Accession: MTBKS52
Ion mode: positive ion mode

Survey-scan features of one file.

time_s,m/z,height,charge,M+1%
975,581.598,2.7e1,-,-
975,112.087,1.6e1,-,-
975,434.334,1.0e1,-,-
976,621.623,2.8e1,-,-
976,586.531,2.0e1,-,-
976,535.503,2.0e1,-,-
976,157.086,1.2e1,-,-
976,102.130,2.8e1,-,-
976,548.519,2.7e1,-,-
976,672.646,1.8e1,-,-
976,250.183,1.5e1,-,-
976,518.469,1.2e1,-,-
976,452.415,9.1e0,-,-
976,774.676,4.1e0,-,-
977,576.552,3.6e1,-,-
977,644.606,2.8e1,-,-
977,660.647,2.4e1,-,-
977,105.957,1.5e1,-,-
977,136.021,1.3e1,-,-
977,355.296,1.0e1,-,-
977,149.029,1.7e1,-,-
977,666.719,1.7e1,-,-
977,569.591,1.6e1,-,-
978,646.627,3.2e1,-,-
978,607.608,3.1e1,-,-
978,649.657,1.9e1,-,-
978,538.541,3.7e1,-,-
978,631.596,2.8e1,-,-
978,688.666,1.9e1,-,-
978,584.627,1.7e1,-,-
979,564.543,3.8e1,-,-
979,616.597,2.5e1,-,-
979,690.678,2.0e1,-,-
979,678.726,1.9e1,-,-
979,668.637,1.6e1,-,-
979,521.482,1.2e1,-,-
979,484.497,9.1e0,-,-
979,540.441,8.8e0,-,-
979,714.706,8.1e0,-,-
979,286.905,6.1e0,-,-
979,615.562,2.2e1,-,-
979,573.523,1.6e1,-,-
980,590.570,3.5e1,-,-
980,512.524,2.2e1,-,-
980,611.527,8.1e0,-,-
980,660.636,3.1e1,-,-
980,664.666,3.0e1,-,-
980,588.567,2.5e1,-,-
980,103.960,2.5e1,-,-
980,633.609,2.4e1,-,-
980,539.530,1.9e1,-,-
980,399.311,1.5e1,-,-
980,720.731,1.4e1,-,-
980,470.487,7.1e0,-,-
981,582.597,3.7e1,-,-
981,927.271,1.9e1,-,-
981,573.510,1.5e1,-,-
981,542.562,1.3e1,-,-
981,112.521,1.3e1,-,-
981,141.959,1.1e1,-,-
981,610.632,3.7e1,-,-
981,620.622,3.5e1,-,-
981,652.672,2.6e1,-,-
981,540.564,2.5e1,-,-
981,603.565,2.2e1,-,-
981,537.504,1.8e1,-,-
982,674.660,2.4e1,-,-
982,589.556,2.3e1,-,-
982,702.699,1.5e1,-,-
982,560.519,1.5e1,-,-
982,538.531,3.5e1,-,-
982,612.194,3.1e1,1,39
982,184.988,3.1e1,-,-
982,616.586,2.9e1,-,-
982,605.590,2.9e1,-,-
982,142.101,8.1e0,-,-
982,101.509,7.1e0,-,-
983,508.485,2.7e1,-,-
983,223.995,1.6e1,-,-
983,136.023,1.3e1,-,-
983,536.528,2.9e1,-,-
983,577.544,2.8e1,-,-
983,539.545,1.6e1,-,-
983,545.501,1.5e1,-,-
983,480.459,8.1e0,-,-
983,102.073,7.1e0,-,-
984,632.603,3.7e1,-,-
984,552.558,3.6e1,-,-
984,243.889,2.0e1,-,-
984,496.495,1.6e1,-,-
984,632.614,3.3e1,-,-
984,589.547,2.0e1,-,-
984,670.649,1.5e1,-,-
984,533.497,1.5e1,-,-
984,514.539,9.1e0,-,-
985,606.605,3.8e1,-,-
985,564.562,3.8e1,-,-
985,617.578,2.2e1,-,-
985,186.983,1.5e1,-,-
985,702.559,1.0e1,-,-
